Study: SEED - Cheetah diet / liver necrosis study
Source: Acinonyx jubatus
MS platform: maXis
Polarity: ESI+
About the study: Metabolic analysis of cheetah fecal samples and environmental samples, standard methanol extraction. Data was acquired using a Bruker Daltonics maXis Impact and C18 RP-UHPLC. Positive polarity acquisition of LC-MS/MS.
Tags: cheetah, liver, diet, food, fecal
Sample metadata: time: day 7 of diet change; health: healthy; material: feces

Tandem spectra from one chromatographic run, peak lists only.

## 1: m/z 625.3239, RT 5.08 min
622.0284 -> 100 / 623.0321 -> 30 / 540.0073 -> 14 / 477.9904 -> 5 / 558.0207 -> 4 /
541.0106 -> 3 / 475.9927 -> 3 / 393.9706 -> 2 / 500.2397 -> 2 / 413.9768 -> 2 /
455.9890 -> 2 / 464.2177 -> 2 / 482.2297 -> 2 / 331.9582 -> 2 / 415.9709 -> 2 /
351.9588 -> 2 / 465.2241 -> 1 / 289.9453 -> 1

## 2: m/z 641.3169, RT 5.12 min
431.1826 -> 100 / 301.1552 -> 95 / 302.1589 -> 23 / 432.1864 -> 22 / 371.1612 -> 18 /
413.1721 -> 15 / 516.2365 -> 13 / 429.1715 -> 7 / 303.1674 -> 7 / 414.1785 -> 5 /
289.1555 -> 5 / 329.1470 -> 5 / 639.3023 -> 5 / 561.2620 -> 4 / 517.2351 -> 4 /
273.1300 -> 3 / 485.2558 -> 3 / 295.1453 -> 3

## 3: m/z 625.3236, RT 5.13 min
622.0287 -> 100 / 623.0325 -> 26 / 482.2282 -> 18 / 500.2399 -> 18 / 464.2193 -> 14 /
540.0070 -> 12 / 589.3035 -> 8 / 607.3126 -> 7 / 625.3248 -> 7 / 329.1740 -> 6 /
501.2421 -> 6 / 465.2217 -> 6 / 477.9897 -> 6 / 483.2313 -> 4 / 558.0178 -> 4 /
422.2096 -> 4 / 590.3027 -> 4 / 541.0125 -> 3

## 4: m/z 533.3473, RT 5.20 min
533.3438 -> 100 / 531.3281 -> 19 / 465.2494 -> 9 / 447.2450 -> 6 / 463.2327 -> 6 /
483.2604 -> 6 / 445.2198 -> 4 / 448.2453 -> 3 / 429.2404 -> 3 / 162.1133 -> 3 /
388.2258 -> 3 / 464.2362 -> 2 / 135.1208 -> 2 / 466.2080 -> 2

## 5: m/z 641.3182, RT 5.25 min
516.2342 -> 100 / 301.1566 -> 49 / 429.1663 -> 42 / 431.1814 -> 39 / 517.2363 -> 34 /
430.1706 -> 11 / 303.1351 -> 9 / 302.1598 -> 9 / 401.1704 -> 7 / 413.1729 -> 7 /
518.2379 -> 6 / 641.3199 -> 6 / 329.1508 -> 6 / 432.1867 -> 5 / 411.1533 -> 4 /
304.1375 -> 3 / 456.2097 -> 3 / 529.2092 -> 3

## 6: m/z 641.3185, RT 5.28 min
516.2354 -> 100 / 301.1558 -> 80 / 431.1808 -> 60 / 429.1677 -> 54 / 517.2387 -> 29 /
302.1598 -> 20 / 432.1853 -> 14 / 329.1500 -> 13 / 430.1704 -> 12 / 413.1713 -> 12 /
518.2408 -> 9 / 303.1357 -> 8 / 328.1429 -> 8 / 639.2987 -> 8 / 401.1702 -> 7 /
371.1555 -> 6 / 641.3195 -> 6 / 456.2138 -> 3

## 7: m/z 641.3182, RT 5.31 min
301.1555 -> 100 / 429.1664 -> 98 / 431.1832 -> 88 / 516.2313 -> 62 / 639.3037 -> 36 /
430.1712 -> 28 / 329.1533 -> 26 / 302.1593 -> 25 / 517.2361 -> 20 / 401.1712 -> 20 /
432.1858 -> 18 / 413.1710 -> 18 / 303.1330 -> 14 / 371.1653 -> 12 / 289.1559 -> 11 /
328.1455 -> 9 / 285.1246 -> 6 / 330.1570 -> 5

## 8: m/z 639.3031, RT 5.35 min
301.1566 -> 100 / 429.1668 -> 75 / 431.1820 -> 61 / 516.2367 -> 45 / 639.3022 -> 34 /
430.1688 -> 23 / 413.1717 -> 21 / 329.1501 -> 20 / 302.1601 -> 20 / 432.1884 -> 13 /
517.2391 -> 13 / 401.1692 -> 11 / 637.2849 -> 10 / 209.1285 -> 9 / 371.1597 -> 9 /
303.1378 -> 8 / 328.1421 -> 8 / 330.1572 -> 7

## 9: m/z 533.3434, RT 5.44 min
533.3441 -> 100 / 531.3295 -> 82 / 465.2505 -> 14 / 466.2589 -> 7 / 447.2426 -> 6 /
431.2379 -> 6 / 530.3805 -> 6 / 449.2666 -> 6 / 467.2684 -> 5 / 429.2245 -> 5 /
463.2281 -> 5 / 491.2143 -> 5 / 531.2653 -> 4 / 445.2255 -> 4 / 413.2408 -> 4 /
451.2574 -> 4 / 489.2816 -> 3 / 217.0655 -> 3

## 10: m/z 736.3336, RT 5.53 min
271.1451 -> 100 / 736.3350 -> 85 / 718.3220 -> 42 / 597.2378 -> 34 / 580.2659 -> 32 /
458.2136 -> 29 / 719.3265 -> 29 / 704.3421 -> 29 / 464.2168 -> 27 / 697.3621 -> 24 /
430.1764 -> 20 / 465.2531 -> 17 / 699.3760 -> 16 / 580.2282 -> 16 / 611.2477 -> 16 /
579.2312 -> 15 / 272.1504 -> 15 / 598.2324 -> 15

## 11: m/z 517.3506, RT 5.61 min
517.3503 -> 100 / 515.3301 -> 13 / 449.2584 -> 11 / 515.3729 -> 10 / 467.2689 -> 9 /
431.2457 -> 9 / 465.2537 -> 9 / 413.2412 -> 5 / 447.2435 -> 5 / 337.2526 -> 4 /
411.2190 -> 3 / 445.2273 -> 3 / 432.2501 -> 3 / 486.2933 -> 3 / 450.2605 -> 2

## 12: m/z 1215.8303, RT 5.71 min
823.5400 -> 100 / 824.5436 -> 51 / 821.5230 -> 21 / 825.5461 -> 15 / 822.5274 -> 10 /
820.5131 -> 5 / 819.5073 -> 5 / 826.5466 -> 3 / 805.5286 -> 2 / 827.5359 -> 2 /
1215.8339 -> 1 / 437.2660 -> 1 / 806.5286 -> 1

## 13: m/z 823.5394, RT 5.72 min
823.5387 -> 100 / 821.5220 -> 59 / 431.2510 -> 17 / 429.2455 -> 13 / 435.2478 -> 11 /
449.2585 -> 11 / 805.5270 -> 11 / 467.2681 -> 10 / 465.2519 -> 9 / 430.2496 -> 9 /
413.2397 -> 8 / 806.5287 -> 8 / 357.2834 -> 6 / 450.2665 -> 5 / 820.5063 -> 5 /
432.2533 -> 4 / 447.2419 -> 4 / 373.2797 -> 4

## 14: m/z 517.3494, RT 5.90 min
517.3492 -> 100 / 515.3354 -> 49 / 447.2411 -> 38 / 429.2326 -> 26 / 465.2539 -> 17 /
411.2220 -> 11 / 448.2468 -> 8 / 430.2409 -> 7 / 412.2219 -> 4 / 431.3136 -> 4 /
445.2235 -> 4 / 466.2592 -> 3 / 431.2503 -> 3 / 449.2443 -> 3 / 514.3523 -> 3 /
493.2494 -> 3 / 413.2294 -> 2 / 393.1982 -> 2

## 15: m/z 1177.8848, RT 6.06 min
357.2801 -> 100 / 358.2832 -> 49 / 375.2903 -> 36 / 785.5925 -> 29 / 786.5959 -> 17 /
339.2693 -> 11 / 376.2936 -> 9 / 767.5818 -> 6 / 359.2862 -> 6 / 787.5994 -> 5 /
393.3008 -> 4 / 768.5854 -> 3 / 340.2728 -> 3 / 243.2118 -> 2 / 357.8170 -> 2 /
195.1391 -> 2 / 321.2586 -> 1 / 215.1803 -> 1

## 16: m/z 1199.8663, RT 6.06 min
415.2832 -> 100 / 416.2868 -> 26 / 807.5743 -> 19 / 433.2934 -> 12 / 808.5780 -> 10 /
417.2896 -> 4 / 434.2970 -> 3 / 809.5822 -> 3 / 357.2804 -> 2 / 608.4197 -> 1 /
608.9220 -> 1

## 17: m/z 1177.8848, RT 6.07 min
357.2801 -> 100 / 358.2833 -> 56 / 375.2903 -> 38 / 785.5926 -> 27 / 786.5959 -> 16 /
339.2695 -> 14 / 376.2936 -> 10 / 359.2864 -> 7 / 767.5819 -> 6 / 393.3006 -> 4 /
787.5995 -> 4 / 340.2729 -> 4 / 768.5854 -> 3 / 195.1388 -> 2 / 321.2588 -> 2 /
243.2116 -> 2 / 215.1804 -> 2 / 357.8170 -> 2

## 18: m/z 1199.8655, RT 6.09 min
415.2832 -> 100 / 416.2866 -> 26 / 807.5748 -> 17 / 413.2673 -> 17 / 433.2935 -> 13 /
808.5777 -> 9 / 414.2709 -> 4 / 417.2895 -> 4 / 434.2971 -> 3 / 809.5809 -> 2 /
357.2810 -> 2 / 608.4197 -> 2 / 608.9205 -> 1

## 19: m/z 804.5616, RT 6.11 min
413.2671 -> 100 / 414.2705 -> 26 / 415.2818 -> 21 / 357.2794 -> 7 / 410.2581 -> 4 /
416.2856 -> 4 / 355.2643 -> 3 / 358.2829 -> 2 / 373.2745 -> 2 / 433.2929 -> 2 /
410.7607 -> 2 / 411.2624 -> 2 / 408.3104 -> 2 / 447.2432 -> 2 / 356.2684 -> 2 /
409.3144 -> 1

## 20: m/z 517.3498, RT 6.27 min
517.3510 -> 100 / 515.3364 -> 40 / 184.0727 -> 17 / 449.2616 -> 10 / 431.2550 -> 6 /
473.2938 -> 5

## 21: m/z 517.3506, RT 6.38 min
517.3523 -> 100 / 515.3354 -> 34 / 184.0734 -> 13 / 455.2909 -> 3 / 166.0869 -> 3 /
431.2451 -> 2 / 473.2918 -> 2 / 492.3085 -> 2 / 491.3028 -> 2 / 133.1041 -> 2 /
162.9213 -> 2 / 213.1653 -> 2 / 119.0870 -> 2

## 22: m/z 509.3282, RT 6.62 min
245.0484 -> 100 / 165.0912 -> 83 / 205.1218 -> 37 / 285.0787 -> 25 / 489.2917 -> 17 /
246.0502 -> 15 / 166.0952 -> 14 / 477.2909 -> 10 / 206.1225 -> 9 / 471.2745 -> 9 /
507.3092 -> 7 / 247.0443 -> 6 / 286.0855 -> 6 / 455.3096 -> 5 / 149.1000 -> 5 /
472.2802 -> 5 / 187.1153 -> 4 / 135.0788 -> 4

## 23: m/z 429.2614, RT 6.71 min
429.2614 -> 100 / 397.3095 -> 15 / 345.1989 -> 11 / 327.1877 -> 9 / 273.2237 -> 9 /
147.1202 -> 9 / 165.0929 -> 8 / 301.2154 -> 7 / 133.1034 -> 6 / 85.0296 -> 6 /
201.1619 -> 6 / 255.2103 -> 6 / 121.1024 -> 6 / 135.1163 -> 6 / 161.1332 -> 6 /
411.2527 -> 6 / 311.2915 -> 5 / 205.1591 -> 5

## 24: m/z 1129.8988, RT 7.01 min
359.2951 -> 100 / 360.2980 -> 27 / 341.2854 -> 14 / 323.2755 -> 4 / 195.1386 -> 4 /
361.3024 -> 4 / 163.1497 -> 3 / 249.1863 -> 3 / 342.2903 -> 3 / 209.1542 -> 3 /
263.2018 -> 3 / 223.1704 -> 2 / 177.1650 -> 2 / 149.1333 -> 2 / 169.1225 -> 2 /
245.2272 -> 2 / 699.5694 -> 2 / 205.1956 -> 2

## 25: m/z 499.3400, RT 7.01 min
499.3404 -> 100 / 451.2735 -> 45 / 433.2629 -> 40 / 415.2533 -> 33 / 397.2421 -> 14 /
452.2775 -> 8 / 434.2651 -> 7 / 416.2572 -> 4 / 497.3602 -> 3 / 398.2458 -> 3 /
453.2906 -> 2 / 469.2818 -> 2 / 481.3332 -> 2 / 479.2652 -> 2 / 433.1480 -> 1 /
292.2616 -> 1 / 497.3236 -> 1

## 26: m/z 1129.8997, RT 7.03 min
359.2957 -> 100 / 360.2986 -> 24 / 341.2847 -> 14 / 323.2749 -> 4 / 249.1880 -> 4 /
177.1662 -> 4 / 263.2049 -> 4 / 245.2257 -> 3 / 209.1540 -> 3 / 361.3006 -> 3 /
195.1423 -> 3 / 342.2851 -> 3 / 163.1502 -> 3 / 169.1230 -> 2 / 149.1332 -> 2 /
277.2118 -> 2 / 181.1250 -> 2 / 205.1956 -> 2

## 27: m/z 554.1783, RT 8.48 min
355.0695 -> 100 / 551.6312 -> 95 / 223.0657 -> 82 / 299.0632 -> 66 / 225.0431 -> 57 /
285.0099 -> 45 / 550.6282 -> 40 / 552.6357 -> 33 / 356.0703 -> 29 / 281.0542 -> 29 /
266.9987 -> 23 / 357.0687 -> 22 / 311.2951 -> 22 / 224.0661 -> 18 / 207.0329 -> 14 /
286.0115 -> 13 / 371.1022 -> 13 / 199.1341 -> 13

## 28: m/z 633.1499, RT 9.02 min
633.1498 -> 100 / 357.0696 -> 10 / 223.0637 -> 9 / 356.0686 -> 7 / 355.0706 -> 5 /
224.0657 -> 4 / 225.0472 -> 4 / 301.0576 -> 4 / 299.0603 -> 4 / 373.0961 -> 4 /
283.0523 -> 3 / 287.0090 -> 3 / 358.0680 -> 3 / 73.0481 -> 3 / 285.0184 -> 3 /
311.2932 -> 3 / 359.0296 -> 2 / 281.0498 -> 2

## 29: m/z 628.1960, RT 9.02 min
355.0701 -> 100 / 223.0652 -> 46 / 299.0639 -> 34 / 356.0698 -> 27 / 285.0129 -> 24 /
225.0430 -> 22 / 359.0280 -> 21 / 357.0689 -> 21 / 371.1026 -> 18 / 281.0513 -> 18 /
73.0481 -> 16 / 267.0008 -> 15 / 149.0464 -> 8 / 300.0635 -> 8 / 341.0159 -> 8 /
286.0120 -> 8 / 224.0632 -> 7 / 429.0871 -> 6

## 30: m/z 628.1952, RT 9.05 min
355.0703 -> 100 / 223.0643 -> 54 / 299.0630 -> 51 / 356.0720 -> 43 / 285.0100 -> 32 /
357.0676 -> 26 / 225.0441 -> 26 / 281.0514 -> 25 / 266.9988 -> 21 / 359.0294 -> 21 /
371.1004 -> 17 / 301.0603 -> 12 / 341.0201 -> 12 / 73.0488 -> 10 / 286.0090 -> 9 /
297.0835 -> 9 / 300.0626 -> 9 / 207.0294 -> 9

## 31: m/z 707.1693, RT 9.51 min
707.1696 -> 100 / 357.0688 -> 6 / 355.0714 -> 5 / 356.0700 -> 4 / 223.0660 -> 4 /
299.0679 -> 3 / 361.0262 -> 3 / 225.0600 -> 3 / 301.0589 -> 2 / 281.0517 -> 2 /
343.0197 -> 2 / 431.0882 -> 2 / 224.0670 -> 2 / 287.0060 -> 2 / 300.0642 -> 2 /
359.0346 -> 2 / 430.0948 -> 2 / 358.0717 -> 1

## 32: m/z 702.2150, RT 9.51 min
355.0710 -> 100 / 223.0653 -> 50 / 356.0717 -> 34 / 299.0624 -> 34 / 371.1022 -> 31 /
359.0303 -> 26 / 285.0113 -> 23 / 429.0888 -> 22 / 341.0200 -> 21 / 281.0519 -> 19 /
357.0687 -> 18 / 225.0438 -> 16 / 149.0449 -> 13 / 300.0620 -> 13 / 266.9986 -> 12 /
297.0832 -> 10 / 372.1024 -> 10 / 360.0300 -> 9

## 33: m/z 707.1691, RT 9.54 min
707.1686 -> 100 / 356.0685 -> 7 / 357.0676 -> 6 / 355.0709 -> 5 / 359.0287 -> 5 /
301.0635 -> 4 / 431.0897 -> 4 / 300.0646 -> 3 / 223.0633 -> 3 / 283.0497 -> 3 /
224.0652 -> 3 / 225.0576 -> 3 / 361.0247 -> 3 / 285.0124 -> 2 / 299.0720 -> 2 /
358.0647 -> 2 / 359.0619 -> 2 / 371.0993 -> 2

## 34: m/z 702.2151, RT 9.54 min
355.0706 -> 100 / 299.0632 -> 43 / 356.0681 -> 38 / 359.0288 -> 35 / 285.0109 -> 33 /
223.0632 -> 32 / 341.0201 -> 26 / 281.0529 -> 23 / 371.1012 -> 21 / 429.0900 -> 19 /
357.0683 -> 18 / 225.0456 -> 15 / 360.0284 -> 14 / 266.9996 -> 13 / 300.0638 -> 13 /
297.0821 -> 12 / 372.1014 -> 11 / 430.0908 -> 10

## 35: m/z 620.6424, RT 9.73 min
540.0057 -> 100 / 477.9897 -> 35 / 558.0162 -> 26 / 393.9715 -> 22 / 475.9938 -> 21 /
455.9890 -> 15 / 415.9714 -> 14 / 413.9782 -> 12 / 541.0104 -> 11 / 351.9617 -> 10 /
331.9547 -> 9 / 289.9431 -> 6 / 291.9407 -> 5 / 395.9663 -> 5 / 287.9514 -> 5 /
457.9801 -> 4 / 373.9651 -> 4 / 371.9684 -> 4

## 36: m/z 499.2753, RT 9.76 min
499.2732 -> 100 / 284.8092 -> 6 / 497.3886 -> 5

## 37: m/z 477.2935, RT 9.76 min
253.0443 -> 100 / 309.1053 -> 73 / 365.1683 -> 53 / 310.1096 -> 15 / 147.1166 -> 14 /
254.0460 -> 11 / 137.0113 -> 9 / 366.1731 -> 9 / 461.2668 -> 6 / 91.0539 -> 6 /
80.9498 -> 5

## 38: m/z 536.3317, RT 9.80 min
282.2798 -> 100 / 309.1057 -> 56 / 365.1669 -> 45 / 253.0433 -> 32 / 499.2807 -> 29 /
299.3057 -> 15 / 283.2807 -> 15 / 366.1711 -> 13 / 281.2954 -> 11 / 421.2331 -> 9 /
363.7900 -> 7 / 310.1058 -> 7 / 184.8866 -> 6 / 300.3146 -> 6 / 327.1153 -> 5 /
381.8038 -> 5 / 500.2717 -> 4 / 422.2291 -> 4

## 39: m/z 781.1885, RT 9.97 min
781.1864 -> 100 / 355.0719 -> 14 / 357.0692 -> 13 / 356.0740 -> 8 / 299.0650 -> 6 /
371.1017 -> 6 / 359.0291 -> 6 / 285.0103 -> 5 / 358.0706 -> 5 / 300.0633 -> 5 /
281.0512 -> 5 / 301.0595 -> 4 / 225.0576 -> 4 / 223.0642 -> 4 / 429.0871 -> 4 /
361.0328 -> 4 / 431.0889 -> 3 / 341.0164 -> 3

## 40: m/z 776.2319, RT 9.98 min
355.0709 -> 100 / 356.0723 -> 37 / 371.1019 -> 37 / 299.0630 -> 34 / 223.0636 -> 30 /
359.0290 -> 29 / 429.0911 -> 23 / 285.0109 -> 21 / 357.0683 -> 20 / 281.0525 -> 16 /
341.0173 -> 16 / 372.1030 -> 15 / 430.0912 -> 12 / 360.0298 -> 12 / 297.0831 -> 11 /
445.1194 -> 10 / 267.0008 -> 9 / 225.0427 -> 9

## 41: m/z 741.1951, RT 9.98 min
299.0618 -> 100 / 359.0294 -> 51 / 281.0523 -> 46 / 415.0374 -> 35 / 149.0456 -> 34 /
239.0960 -> 27 / 300.0646 -> 26 / 341.0198 -> 25 / 147.0672 -> 23 / 167.0579 -> 21 /
225.0460 -> 20 / 355.0686 -> 20 / 282.0520 -> 16 / 429.0932 -> 15 / 221.0871 -> 14 /
344.9793 -> 14 / 361.0261 -> 13 / 360.0313 -> 11

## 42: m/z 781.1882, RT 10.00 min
781.1880 -> 100 / 357.0701 -> 14 / 355.0706 -> 14 / 356.0704 -> 9 / 299.0659 -> 8 /
361.0264 -> 7 / 301.0596 -> 7 / 285.0121 -> 6 / 223.0640 -> 6 / 360.0296 -> 6 /
358.0660 -> 6 / 373.0955 -> 5 / 287.0082 -> 5 / 300.0630 -> 4 / 359.0331 -> 4 /
281.0539 -> 4 / 371.1031 -> 4 / 343.0197 -> 3

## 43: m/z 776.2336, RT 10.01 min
355.0722 -> 100 / 299.0621 -> 52 / 359.0314 -> 49 / 356.0729 -> 38 / 429.0879 -> 38 /
223.0626 -> 35 / 371.1031 -> 33 / 281.0533 -> 33 / 285.0096 -> 29 / 357.0674 -> 28 /
341.0178 -> 18 / 225.0437 -> 16 / 300.0644 -> 12 / 360.0298 -> 12 / 445.1216 -> 10 /
430.0916 -> 10 / 297.0822 -> 10 / 372.1030 -> 10

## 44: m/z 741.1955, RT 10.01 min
299.0641 -> 100 / 281.0526 -> 56 / 359.0291 -> 45 / 341.0196 -> 39 / 360.0315 -> 36 /
415.0377 -> 35 / 239.0937 -> 32 / 355.0699 -> 30 / 225.0420 -> 30 / 149.0456 -> 26 /
300.0655 -> 22 / 344.9772 -> 22 / 282.0527 -> 20 / 167.0555 -> 20 / 301.0566 -> 19 /
429.0885 -> 16 / 361.0318 -> 16 / 221.0857 -> 16

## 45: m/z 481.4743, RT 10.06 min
226.2178 -> 100 / 282.2788 -> 93 / 310.3112 -> 20 / 283.2838 -> 18 / 227.2193 -> 16 /
281.2947 -> 14 / 299.3054 -> 14 / 243.2477 -> 14 / 198.1843 -> 13 / 225.2323 -> 11 /
300.3131 -> 5 / 197.2035 -> 5 / 80.9486 -> 5 / 284.2840 -> 4 / 309.3250 -> 4 /
311.3136 -> 4 / 254.2496 -> 4

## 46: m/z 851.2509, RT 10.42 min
355.0719 -> 100 / 371.1011 -> 37 / 356.0715 -> 33 / 299.0648 -> 29 / 359.0276 -> 23 /
429.0884 -> 21 / 357.0706 -> 17 / 223.0658 -> 15 / 445.1218 -> 13 / 341.0167 -> 12 /
430.0892 -> 11 / 285.0117 -> 11 / 372.1025 -> 11 / 297.0830 -> 11 / 281.0516 -> 10 /
360.0301 -> 9 / 446.1218 -> 9 / 373.0979 -> 7

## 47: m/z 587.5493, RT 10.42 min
587.5472 -> 100 / 558.0167 -> 9 / 80.9487 -> 7 / 586.0433 -> 7 / 190.9003 -> 5 /
82.9496 -> 5 / 585.4781 -> 4

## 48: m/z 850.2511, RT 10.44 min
355.0718 -> 100 / 299.0627 -> 32 / 356.0711 -> 32 / 371.1009 -> 31 / 359.0302 -> 27 /
223.0651 -> 22 / 429.0894 -> 22 / 357.0689 -> 20 / 285.0114 -> 19 / 281.0526 -> 14 /
372.1035 -> 13 / 341.0222 -> 12 / 445.1206 -> 10 / 430.0901 -> 10 / 373.0977 -> 10 /
360.0301 -> 8 / 300.0621 -> 8 / 267.0000 -> 7

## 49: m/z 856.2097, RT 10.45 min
856.2081 -> 100 / 357.0689 -> 36 / 355.0694 -> 28 / 356.0683 -> 22 / 358.0700 -> 17 /
299.0645 -> 14 / 223.0617 -> 13 / 373.0988 -> 11 / 285.0094 -> 10 / 431.0895 -> 9 /
359.0305 -> 9 / 190.9044 -> 8 / 432.0866 -> 8 / 372.1027 -> 7 / 429.0923 -> 6 /
224.0641 -> 6 / 301.0626 -> 6 / 361.0260 -> 6

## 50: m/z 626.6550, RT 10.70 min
623.0350 -> 100 / 624.0355 -> 65 / 190.9001 -> 17 / 355.0724 -> 16 / 541.0078 -> 11 /
559.0194 -> 8 / 457.9950 -> 8 / 542.0199 -> 8 / 395.9700 -> 7 / 283.2671 -> 6 /
415.9687 -> 6 / 223.0630 -> 5 / 560.0383 -> 5

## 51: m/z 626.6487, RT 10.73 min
623.0308 -> 100 / 624.0363 -> 50 / 190.9034 -> 14 / 625.0379 -> 10 / 541.0190 -> 8 /
542.0059 -> 8 / 478.9984 -> 6 / 622.0277 -> 6 / 456.9831 -> 5 / 395.9692 -> 5 /
457.9820 -> 4 / 559.0203 -> 4

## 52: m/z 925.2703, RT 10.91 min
355.0700 -> 100 / 371.1014 -> 43 / 356.0720 -> 38 / 429.0911 -> 33 / 299.0646 -> 33 /
359.0302 -> 31 / 223.0636 -> 19 / 357.0693 -> 19 / 372.1019 -> 16 / 445.1232 -> 15 /
922.0097 -> 13 / 281.0542 -> 12 / 430.0895 -> 12 / 341.0168 -> 12 / 373.0988 -> 12 /
297.0837 -> 9 / 360.0321 -> 9 / 431.0874 -> 9

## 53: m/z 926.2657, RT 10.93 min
355.0712 -> 100 / 356.0709 -> 46 / 371.1017 -> 37 / 429.0906 -> 30 / 299.0635 -> 28 /
357.0681 -> 26 / 223.0641 -> 26 / 359.0295 -> 23 / 430.0917 -> 15 / 372.1024 -> 15 /
285.0092 -> 15 / 445.1203 -> 15 / 281.0524 -> 12 / 431.0872 -> 10 / 373.0996 -> 10 /
221.0819 -> 9 / 239.0973 -> 9 / 341.0212 -> 8

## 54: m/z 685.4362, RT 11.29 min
685.4366 -> 100

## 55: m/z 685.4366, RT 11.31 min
685.4365 -> 100 / 685.5662 -> 1

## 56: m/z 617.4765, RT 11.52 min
559.5183 -> 100 / 560.5215 -> 42 / 540.0052 -> 17 / 615.5816 -> 12 / 561.5245 -> 10 /
477.9915 -> 6 / 558.0128 -> 6 / 475.9951 -> 3 / 351.9600 -> 3 / 225.0446 -> 3

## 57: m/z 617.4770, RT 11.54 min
559.5178 -> 100 / 560.5244 -> 34 / 540.0092 -> 17 / 558.0171 -> 10 / 561.5316 -> 10 /
477.9893 -> 9 / 615.5819 -> 8 / 393.9772 -> 5 / 476.0015 -> 5 / 415.9691 -> 5 /
274.9326 -> 3 / 226.9502 -> 3

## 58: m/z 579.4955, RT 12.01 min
579.4984 -> 100 / 90.9781 -> 8 / 216.9260 -> 8 / 577.3808 -> 8 / 158.9656 -> 7 /
82.9464 -> 5 / 181.0858 -> 5
